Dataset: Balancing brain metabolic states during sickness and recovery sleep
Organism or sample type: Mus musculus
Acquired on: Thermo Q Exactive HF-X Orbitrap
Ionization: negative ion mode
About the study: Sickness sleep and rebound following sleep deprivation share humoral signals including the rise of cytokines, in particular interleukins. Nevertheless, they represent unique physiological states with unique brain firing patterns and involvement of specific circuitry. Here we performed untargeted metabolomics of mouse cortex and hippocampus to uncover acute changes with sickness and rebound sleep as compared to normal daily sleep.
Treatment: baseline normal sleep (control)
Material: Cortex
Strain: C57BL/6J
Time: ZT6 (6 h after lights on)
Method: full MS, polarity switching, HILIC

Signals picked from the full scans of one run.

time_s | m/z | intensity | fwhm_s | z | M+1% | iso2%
713 | 165.041 | 4.5e5 | 10 | - | - | -
714 | 332.910 | 1.5e6 | 75 | - | - | -
714 | 528.864 | 3.8e5 | 69 | - | - | -
715 | 87.045 | 3.1e6 | 12 | - | - | -
716 | 176.961 | 3.9e6 | 9 | - | - | -
716 | 143.108 | 3.3e6 | 13 | - | - | -
716 | 158.127 | 5.3e5 | 490 | - | - | -
716 | 354.879 | 5.0e5 | 22 | - | - | -
716 | 521.983 | 4.0e5 | 8 | - | - | -
716 | 202.943 | 3.0e5 | 24 | - | - | -
716 | 256.871 | 2.8e5 | 9 | - | - | -
717 | 93.034 | 4.3e6 | 24 | - | - | -
717 | 121.029 | 4.2e6 | 16 | - | - | -
717 | 138.020 | 3.9e6 | 16 | - | - | -
717 | 191.020 | 2.0e6 | 12 | - | - | -
717 | 174.975 | 2.0e6 | 13 | - | - | -
717 | 579.027 | 4.5e5 | 8 | - | - | -
719 | 87.045 | 3.2e6 | 18 | - | - | -
719 | 275.882 | 5.5e5 | 19 | 1 | 22 | -
720 | 93.034 | 3.6e6 | 7 | - | - | -
720 | 338.989 | 2.6e6 | 9 | 1 | 8 | -
720 | 168.991 | 1.5e6 | 8 | - | - | -
720 | 156.962 | 6.2e5 | 15 | - | - | -
720 | 156.951 | 4.3e5 | 16 | - | - | -
720 | 350.974 | 3.4e5 | 13 | - | - | -
721 | 73.029 | 1.9e6 | 9 | 1 | 5 | -
721 | 514.953 | 8.9e5 | 8 | - | - | -
721 | 129.019 | 7.0e5 | 11 | - | - | -
723 | 334.889 | 5.4e5 | 36 | - | - | -
724 | 237.007 | 4.6e5 | 8 | - | - | -
725 | 219.175 | 3.6e6 | 18 | - | - | -
725 | 174.937 | 1.9e6 | 9 | - | - | -
726 | 156.930 | 5.7e5 | 12 | - | - | -
726 | 350.868 | 3.2e5 | 19 | - | - | -
726 | 174.999 | 2.8e5 | 27 | - | - | -
726 | 200.953 | 2.7e5 | 271 | - | - | -
728 | 176.961 | 3.4e6 | 13 | - | - | -
729 | 143.108 | 3.2e6 | 7 | - | - | -
729 | 174.938 | 1.7e6 | 11 | - | - | -
730 | 101.061 | 3.9e6 | 4 | - | - | -
730 | 327.840 | 3.8e5 | 19 | - | - | -
731 | 138.020 | 3.7e6 | 8 | - | - | -
731 | 174.976 | 1.4e6 | 8 | - | - | -
731 | 236.912 | 1.2e6 | 9 | - | - | -
731 | 889.804 | 3.1e5 | 26 | - | - | -
731 | 76.970 | 2.9e5 | 181 | - | - | -
735 | 73.029 | 1.9e6 | 18 | 1 | 4 | -
735 | 156.962 | 5.5e5 | 13 | - | - | -
735 | 116.928 | 2.7e5 | 18 | - | - | -
737 | 176.961 | 3.1e6 | 13 | - | - | -
737 | 174.975 | 1.8e6 | 16 | - | - | -
737 | 214.937 | 1.7e6 | 29 | - | - | -
738 | 115.076 | 4.5e6 | 13 | - | - | -
739 | 93.035 | 4.4e6 | 35 | - | - | -
739 | 138.020 | 3.8e6 | 6 | - | - | -
739 | 174.952 | 2.1e6 | 24 | - | - | -
739 | 350.909 | 5.7e5 | 34 | - | - | -
740 | 350.974 | 3.5e5 | 61 | - | - | -
740 | 174.914 | 3.1e5 | 33 | - | - | -
740 | 266.897 | 2.9e5 | 13 | - | - | -
741 | 128.035 | 4.0e6 | 18 | - | - | -
741 | 101.061 | 3.9e6 | 11 | - | - | -
743 | 138.020 | 3.6e6 | 4 | - | - | -
743 | 143.108 | 3.5e6 | 15 | - | - | -
743 | 336.869 | 2.5e6 | 19 | - | - | -
743 | 84.009 | 1.7e6 | 33 | - | - | -
743 | 512.833 | 7.9e5 | 18 | - | - | -
743 | 358.838 | 5.4e5 | 16 | - | - | -
744 | 219.175 | 3.5e6 | 17 | - | - | -
747 | 73.029 | 2.0e6 | 7 | - | - | -
747 | 178.915 | 8.0e5 | 18 | - | - | -
748 | 129.092 | 2.6e6 | 18 | - | - | -
748 | 166.994 | 1.5e6 | 12 | - | - | -
748 | 156.943 | 5.9e5 | 27 | - | - | -
748 | 156.930 | 4.2e5 | 38 | - | - | -
749 | 138.020 | 3.9e6 | 8 | - | - | -
749 | 87.045 | 3.3e6 | 19 | - | - | -
749 | 174.975 | 1.5e6 | 12 | - | - | -
749 | 152.035 | 7.1e5 | 509 | - | - | -
749 | 350.909 | 5.4e5 | 48 | - | - | -
750 | 171.139 | 1.7e6 | 144 | - | - | -
750 | 156.943 | 5.7e5 | 21 | - | - | -
751 | 143.108 | 3.1e6 | 10 | - | - | -
751 | 73.029 | 1.9e6 | 8 | - | - | -
751 | 93.001 | 9.8e5 | 35 | - | - | -
751 | 534.871 | 4.3e5 | 130 | - | - | -
753 | 174.952 | 1.9e6 | 29 | - | - | -
754 | 274.882 | 4.4e6 | 8 | - | - | -
754 | 350.865 | 2.9e5 | 38 | - | - | -
757 | 138.020 | 3.7e6 | 11 | - | - | -
760 | 96.970 | 2.4e6 | 7 | - | - | -
761 | 143.108 | 3.4e6 | 12 | - | - | -
761 | 320.062 | 9.8e5 | 9 | 1 | 13 | -
762 | 166.994 | 1.5e6 | 19 | - | - | -
762 | 174.938 | 1.3e6 | 4 | - | - | -
762 | 496.026 | 1.0e6 | 9 | 1 | 14 | -
762 | 302.052 | 3.4e5 | 8 | - | - | -
763 | 115.076 | 4.5e6 | 16 | - | - | -
763 | 101.061 | 4.1e6 | 7 | - | - | -
763 | 138.020 | 3.9e6 | 8 | - | - | -
765 | 128.035 | 3.7e6 | 8 | - | - | -
765 | 219.175 | 3.3e6 | 13 | - | - | -
765 | 129.092 | 2.5e6 | 20 | - | - | -
768 | 237.908 | 8.2e5 | 10 | - | - | -
768 | 166.051 | 3.5e5 | 735 | - | - | -
768 | 218.898 | 3.5e5 | 13 | - | - | -
769 | 73.029 | 2.0e6 | 19 | - | - | -
770 | 156.942 | 5.4e5 | 12 | - | - | -
770 | 156.962 | 4.4e5 | 10 | - | - | -
771 | 89.024 | 1.1e6 | 22 | - | - | -
771 | 156.943 | 6.0e5 | 25 | - | - | -
772 | 143.108 | 3.3e6 | 8 | - | - | -
774 | 93.034 | 4.0e6 | 7 | - | - | -
774 | 87.045 | 3.1e6 | 11 | - | - | -
774 | 96.970 | 2.4e6 | 7 | - | - | -
775 | 138.020 | 3.5e6 | 9 | - | - | -
777 | 890.787 | 3.2e5 | 21 | - | - | -
778 | 174.976 | 1.3e6 | 15 | - | - | -
778 | 112.937 | 1.2e6 | 12 | - | - | -
778 | 403.832 | 4.0e5 | 6 | - | - | -
779 | 128.035 | 3.8e6 | 28 | - | - | -
779 | 96.970 | 2.6e6 | 8 | - | - | -
779 | 84.009 | 1.9e6 | 21 | - | - | -
779 | 166.994 | 1.4e6 | 24 | - | - | -
779 | 165.041 | 4.5e5 | 182 | - | - | -
780 | 115.076 | 4.4e6 | 9 | - | - | -
780 | 101.061 | 4.3e6 | 19 | - | - | -
780 | 93.034 | 4.2e6 | 16 | - | - | -
780 | 143.108 | 3.4e6 | 4 | - | - | -
780 | 219.175 | 3.3e6 | 15 | - | - | -
780 | 87.045 | 3.1e6 | 6 | - | - | -
780 | 73.029 | 1.9e6 | 15 | - | - | -
781 | 121.029 | 4.3e6 | 22 | - | - | -
781 | 726.795 | 2.4e6 | 119 | - | - | -
781 | 156.950 | 5.3e5 | 34 | - | - | -
781 | 288.901 | 4.1e5 | 11 | - | - | -
783 | 138.020 | 3.7e6 | 6 | - | - | -
783 | 143.108 | 3.3e6 | 8 | - | - | -
783 | 174.938 | 1.2e6 | 12 | - | - | -
783 | 902.758 | 4.2e5 | 74 | - | - | -
785 | 174.970 | 4.7e5 | 30 | - | - | -
785 | 174.944 | 3.4e5 | 28 | - | - | -
786 | 121.029 | 4.2e6 | 7 | - | - | -
786 | 174.952 | 2.0e6 | 21 | - | - | -
786 | 317.874 | 1.5e6 | 10 | - | - | -
786 | 112.052 | 1.1e6 | 25 | - | - | -
786 | 156.943 | 6.1e5 | 24 | - | - | -
786 | 350.909 | 5.4e5 | 68 | - | - | -
786 | 156.930 | 4.6e5 | 27 | - | - | -
786 | 350.868 | 3.1e5 | 26 | - | - | -
786 | 196.976 | 3.1e5 | 9 | - | - | -
787 | 129.092 | 2.4e6 | 12 | - | - | -
788 | 94.990 | 4.1e6 | 8 | - | - | -
788 | 96.970 | 2.3e6 | 7 | - | - | -
788 | 358.906 | 8.4e5 | 252 | - | - | -
788 | 801.822 | 3.4e5 | 111 | - | - | -
789 | 101.061 | 3.9e6 | 7 | - | - | -
789 | 138.020 | 3.8e6 | 11 | - | - | -
789 | 89.024 | 1.3e6 | 18 | - | - | -
789 | 713.840 | 2.8e5 | 15 | - | - | -
792 | 143.108 | 3.3e6 | 8 | - | - | -
792 | 93.001 | 1.0e6 | 70 | - | - | -
794 | 94.990 | 3.5e6 | 9 | - | - | -
794 | 96.970 | 2.2e6 | 6 | - | - | -
795 | 87.045 | 3.0e6 | 4 | - | - | -
797 | 101.061 | 4.2e6 | 11 | - | - | -
797 | 121.029 | 4.2e6 | 21 | - | - | -
797 | 219.175 | 3.2e6 | 26 | - | - | -
797 | 176.961 | 2.4e6 | 7 | - | - | -
797 | 174.953 | 2.1e6 | 11 | - | - | -
797 | 73.029 | 2.0e6 | 21 | 1 | 5 | -
797 | 84.009 | 2.0e6 | 16 | - | - | -
797 | 174.975 | 1.3e6 | 13 | - | - | -
797 | 350.910 | 6.2e5 | 53 | - | - | -
797 | 105.936 | 3.7e5 | 139 | - | - | -
797 | 106.041 | 3.1e5 | 11 | - | - | -
798 | 94.990 | 3.4e6 | 7 | - | - | -
798 | 174.952 | 1.6e6 | 33 | - | - | -
798 | 156.942 | 5.2e5 | 24 | - | - | -
798 | 156.962 | 4.0e5 | 9 | - | - | -
798 | 350.973 | 2.9e5 | 19 | - | - | -
799 | 138.020 | 3.7e6 | 4 | - | - | -
799 | 128.035 | 3.4e6 | 28 | - | - | -
799 | 94.990 | 3.3e6 | 6 | - | - | -
799 | 129.092 | 2.4e6 | 13 | - | - | -
799 | 96.960 | 5.4e5 | 47 | - | - | -
800 | 87.045 | 3.2e6 | 6 | - | - | -
800 | 397.840 | 3.6e5 | 10 | - | - | -
802 | 157.123 | 4.3e6 | 6 | - | - | -
802 | 143.108 | 3.2e6 | 6 | - | - | -
805 | 138.020 | 3.9e6 | 4 | - | - | -
805 | 174.938 | 1.2e6 | 10 | - | - | -
806 | 93.034 | 4.1e6 | 12 | - | - | -
806 | 87.045 | 3.2e6 | 10 | - | - | -
806 | 129.092 | 2.4e6 | 7 | - | - | -
807 | 101.061 | 4.4e6 | 9 | - | - | -
807 | 94.990 | 3.7e6 | 11 | - | - | -
807 | 96.970 | 2.5e6 | 11 | - | - | -
807 | 174.974 | 8.5e5 | 3 | - | - | -
807 | 350.937 | 3.4e5 | 25 | - | - | -
808 | 84.009 | 1.6e6 | 8 | - | - | -
809 | 156.942 | 4.8e5 | 29 | - | - | -
809 | 174.943 | 3.0e5 | 20 | - | - | -
811 | 138.020 | 4.0e6 | 12 | - | - | -
811 | 89.024 | 1.1e6 | 10 | - | - | -
811 | 156.943 | 4.4e5 | 4 | - | - | -
811 | 145.098 | 4.3e5 | 11 | - | - | -
811 | 863.885 | 3.0e5 | 13 | - | - | -
812 | 94.990 | 3.8e6 | 21 | - | - | -
812 | 238.892 | 1.7e6 | 3 | - | - | -
812 | 156.962 | 3.8e5 | 8 | - | - | -
813 | 93.035 | 3.9e6 | 4 | - | - | -
814 | 174.952 | 1.6e6 | 24 | - | - | -
815 | 73.029 | 2.2e6 | 13 | - | - | -
815 | 84.009 | 1.6e6 | 7 | - | - | -
815 | 174.964 | 4.8e5 | 6 | - | - | -
816 | 121.029 | 4.3e6 | 12 | - | - | -
816 | 156.950 | 4.3e5 | 58 | - | - | -
818 | 143.108 | 3.2e6 | 4 | - | - | -
818 | 96.970 | 2.3e6 | 4 | - | - | -
818 | 176.961 | 2.2e6 | 12 | - | - | -
818 | 112.052 | 1.1e6 | 109 | - | - | -
818 | 238.883 | 4.4e5 | 13 | - | - | -
818 | 238.882 | 3.2e5 | 6 | - | - | -
820 | 87.045 | 3.2e6 | 17 | - | - | -
820 | 174.938 | 1.1e6 | 15 | - | - | -
821 | 512.833 | 6.7e5 | 13 | - | - | -
822 | 93.034 | 4.1e6 | 15 | - | - | -
822 | 414.856 | 1.3e6 | 12 | - | - | -
823 | 138.020 | 3.8e6 | 6 | - | - | -
823 | 478.791 | 6.0e5 | 9 | - | - | -
825 | 398.824 | 4.2e6 | 10 | - | - | -
825 | 238.921 | 4.3e5 | 11 | - | - | -
826 | 198.909 | 7.8e5 | 10 | - | - | -
826 | 132.270 | 4.2e5 | 7 | - | - | -
827 | 121.029 | 4.1e6 | 6 | - | - | -
827 | 143.108 | 3.1e6 | 8 | - | - | -
827 | 219.175 | 3.0e6 | 20 | - | - | -
827 | 129.092 | 2.4e6 | 20 | - | - | -
827 | 176.961 | 2.1e6 | 4 | - | - | -
829 | 138.020 | 3.8e6 | 6 | - | - | -
829 | 73.029 | 1.9e6 | 6 | - | - | -
829 | 84.009 | 1.7e6 | 10 | - | - | -
831 | 94.990 | 3.6e6 | 7 | - | - | -
831 | 494.822 | 2.2e6 | 9 | - | - | -
831 | 670.787 | 1.3e6 | 9 | - | - | -
831 | 516.804 | 4.7e5 | 9 | - | - | -
831 | 79.715 | 3.1e5 | 9 | - | - | -
832 | 143.108 | 3.3e6 | 4 | - | - | -
832 | 115.040 | 1.0e6 | 187 | 1 | 7 | -
832 | 174.939 | 7.3e5 | 8 | - | - | -
832 | 862.783 | 3.0e5 | 9 | - | - | -
833 | 183.112 | 1.2e6 | 6 | - | - | -
834 | 87.045 | 3.2e6 | 6 | - | - | -
834 | 89.024 | 1.1e6 | 7 | - | - | -
835 | 171.139 | 1.5e6 | 16 | - | - | -
835 | 156.942 | 4.5e5 | 27 | - | - | -
836 | 101.061 | 4.1e6 | 20 | - | - | -
836 | 173.104 | 1.9e6 | 8 | 1 | 6 | -
838 | 157.123 | 4.4e6 | 11 | - | - | -
838 | 138.020 | 3.9e6 | 9 | - | - | -
838 | 87.045 | 3.2e6 | 8 | - | - | -
838 | 219.175 | 2.9e6 | 11 | - | - | -
838 | 183.113 | 2.0e6 | 9 | - | - | -
838 | 131.083 | 3.8e5 | 11 | - | - | -
839 | 700.997 | 2.8e5 | 10 | - | - | -
840 | 176.961 | 2.3e6 | 16 | - | - | -
840 | 158.925 | 1.9e6 | 8 | - | - | -
841 | 78.959 | 4.4e6 | 10 | - | - | -
843 | 84.009 | 1.6e6 | 9 | - | - | -
845 | 89.024 | 1.1e6 | 15 | - | - | -
847 | 219.175 | 2.8e6 | 13 | - | - | -
847 | 174.977 | 8.3e5 | 7 | - | - | -
847 | 966.796 | 4.8e5 | 67 | - | - | -
848 | 138.020 | 3.6e6 | 4 | - | - | -
848 | 174.952 | 1.6e6 | 22 | - | - | -
848 | 174.938 | 1.1e6 | 13 | - | - | -
848 | 350.908 | 4.3e5 | 24 | - | - | -
849 | 174.974 | 5.8e5 | 4 | - | - | -
849 | 156.930 | 3.7e5 | 11 | - | - | -
850 | 129.092 | 2.5e6 | 15 | - | - | -
851 | 157.123 | 4.4e6 | 12 | - | - | -
851 | 275.882 | 4.3e5 | 16 | - | - | -
852 | 101.061 | 4.2e6 | 10 | - | - | -
852 | 138.020 | 3.7e6 | 4 | - | - | -
852 | 96.970 | 2.2e6 | 7 | - | - | -
852 | 84.009 | 1.7e6 | 12 | - | - | -
853 | 87.045 | 3.5e6 | 18 | - | - | -
853 | 128.035 | 3.1e6 | 8 | - | - | -
853 | 165.019 | 3.7e5 | 107 | - | - | -
854 | 89.024 | 1.0e6 | 4 | - | - | -
856 | 138.020 | 3.8e6 | 6 | - | - | -
856 | 174.953 | 1.3e6 | 11 | - | - | -
856 | 174.939 | 9.6e5 | 7 | - | - | -
856 | 350.909 | 4.3e5 | 33 | - | - | -
857 | 176.961 | 2.3e6 | 13 | - | - | -
857 | 96.970 | 2.1e6 | 6 | - | - | -
857 | 171.139 | 1.6e6 | 133 | - | - | -
858 | 93.034 | 4.2e6 | 12 | - | - | -
858 | 94.990 | 3.5e6 | 19 | - | - | -
859 | 84.009 | 1.5e6 | 4 | - | - | -
859 | 115.040 | 9.5e5 | 70 | 1 | 5 | -
860 | 101.061 | 4.2e6 | 13 | - | - | -
861 | 138.020 | 3.9e6 | 8 | - | - | -
861 | 129.092 | 2.4e6 | 10 | - | - | -
861 | 89.024 | 1.2e6 | 12 | - | - | -
862 | 128.035 | 2.9e6 | 9 | - | - | -
862 | 156.962 | 3.6e5 | 7 | - | - | -
863 | 93.034 | 4.0e6 | 9 | - | - | -
865 | 73.029 | 2.0e6 | 22 | - | - | -
866 | 174.976 | 9.3e5 | 7 | - | - | -
866 | 174.973 | 3.6e5 | 4 | - | - | -
867 | 78.959 | 4.2e6 | 7 | - | - | -
867 | 174.952 | 1.2e6 | 13 | - | - | -
867 | 174.938 | 1.1e6 | 7 | - | - | -
867 | 174.965 | 2.8e5 | 22 | - | - | -
868 | 174.962 | 1.2e6 | 13 | - | - | -
869 | 87.045 | 3.3e6 | 10 | - | - | -
869 | 128.035 | 3.1e6 | 8 | - | - | -
869 | 143.108 | 3.0e6 | 4 | - | - | -
869 | 84.009 | 1.9e6 | 27 | - | - | -
869 | 174.937 | 6.8e5 | 6 | - | - | -
870 | 93.001 | 8.4e5 | 28 | - | - | -
871 | 129.092 | 2.5e6 | 6 | - | - | -
871 | 156.942 | 4.1e5 | 13 | - | - | -
871 | 889.805 | 3.2e5 | 103 | - | - | -
872 | 174.969 | 2.9e5 | 26 | - | - | -
875 | 94.990 | 3.2e6 | 4 | - | - | -
875 | 176.961 | 2.1e6 | 9 | - | - | -
875 | 84.009 | 1.3e6 | 9 | - | - | -
876 | 121.029 | 4.3e6 | 31 | - | - | -
876 | 93.034 | 4.3e6 | 13 | - | - | -
876 | 238.892 | 3.4e6 | 68 | - | - | -
876 | 128.035 | 3.2e6 | 12 | - | - | -
876 | 219.175 | 2.8e6 | 27 | - | - | -
876 | 129.092 | 2.3e6 | 4 | - | - | -
876 | 196.939 | 1.4e6 | 163 | - | - | -
876 | 156.942 | 5.0e5 | 26 | - | - | -
876 | 350.908 | 4.1e5 | 22 | - | - | -
876 | 102.064 | 2.9e5 | 28 | - | - | -
877 | 143.108 | 3.2e6 | 13 | - | - | -
878 | 138.020 | 3.8e6 | 13 | - | - | -
878 | 73.029 | 1.9e6 | 16 | - | - | -
878 | 174.952 | 1.3e6 | 20 | - | - | -
879 | 174.976 | 9.4e5 | 6 | - | - | -
881 | 89.024 | 1.1e6 | 16 | - | - | -
883 | 78.959 | 3.9e6 | 4 | - | - | -
883 | 176.961 | 2.0e6 | 24 | - | - | -
883 | 105.056 | 5.1e5 | 193 | - | - | -
884 | 96.970 | 2.0e6 | 11 | - | - | -
886 | 129.092 | 2.5e6 | 12 | - | - | -
886 | 73.029 | 1.9e6 | 7 | - | - | -
888 | 101.061 | 4.2e6 | 10 | - | - | -
888 | 138.020 | 4.1e6 | 9 | - | - | -
888 | 156.930 | 3.2e5 | 6 | - | - | -
889 | 813.795 | 2.7e5 | 9 | - | - | -
890 | 73.029 | 2.0e6 | 4 | - | - | -
890 | 350.908 | 3.8e5 | 16 | - | - | -
893 | 93.034 | 4.0e6 | 11 | - | - | -
894 | 128.035 | 3.2e6 | 13 | - | - | -
894 | 143.108 | 2.9e6 | 6 | - | - | -
895 | 96.970 | 2.0e6 | 11 | - | - | -
895 | 174.938 | 1.0e6 | 21 | - | - | -
895 | 156.930 | 3.2e5 | 11 | - | - | -
896 | 174.952 | 1.3e6 | 16 | - | - | -
897 | 101.061 | 4.0e6 | 6 | - | - | -
898 | 174.963 | 3.4e5 | 12 | - | - | -
901 | 89.024 | 1.1e6 | 13 | - | - | -
902 | 143.108 | 3.2e6 | 10 | - | - | -
903 | 87.045 | 3.4e6 | 27 | - | - | -
903 | 350.933 | 4.0e5 | 63 | - | - | -
904 | 138.020 | 3.7e6 | 17 | - | - | -
904 | 174.975 | 9.9e5 | 16 | - | - | -
906 | 121.029 | 4.1e6 | 15 | - | - | -
906 | 73.029 | 1.9e6 | 23 | - | - | -
906 | 93.001 | 8.5e5 | 35 | - | - | -
907 | 157.123 | 4.1e6 | 10 | - | - | -
907 | 176.961 | 2.0e6 | 27 | - | - | -
907 | 626.840 | 2.8e5 | 6 | - | - | -
908 | 129.092 | 2.4e6 | 6 | - | - | -
908 | 96.970 | 2.0e6 | 41 | - | - | -
908 | 84.009 | 1.8e6 | 18 | - | - | -
908 | 196.939 | 1.4e6 | 21 | - | - | -
908 | 174.937 | 1.0e6 | 11 | - | - | -
910 | 89.024 | 1.1e6 | 12 | - | - | -
910 | 174.943 | 3.4e5 | 16 | - | - | -
910 | 174.947 | 2.8e5 | 12 | - | - | -
911 | 101.061 | 4.2e6 | 24 | - | - | -
911 | 93.035 | 4.1e6 | 44 | - | - | -
911 | 174.975 | 1.0e6 | 20 | - | - | -
912 | 157.123 | 4.0e6 | 7 | - | - | -
913 | 550.831 | 8.0e5 | 112 | - | - | -
913 | 174.970 | 2.8e5 | 20 | - | - | -
914 | 174.952 | 1.4e6 | 29 | - | - | -
914 | 196.939 | 1.4e6 | 6 | - | - | -
914 | 166.994 | 1.3e6 | 56 | - | - | -
914 | 350.908 | 4.1e5 | 55 | - | - | -
915 | 78.959 | 3.7e6 | 6 | - | - | -
915 | 143.108 | 3.2e6 | 10 | - | - | -
915 | 87.045 | 3.1e6 | 7 | - | - | -
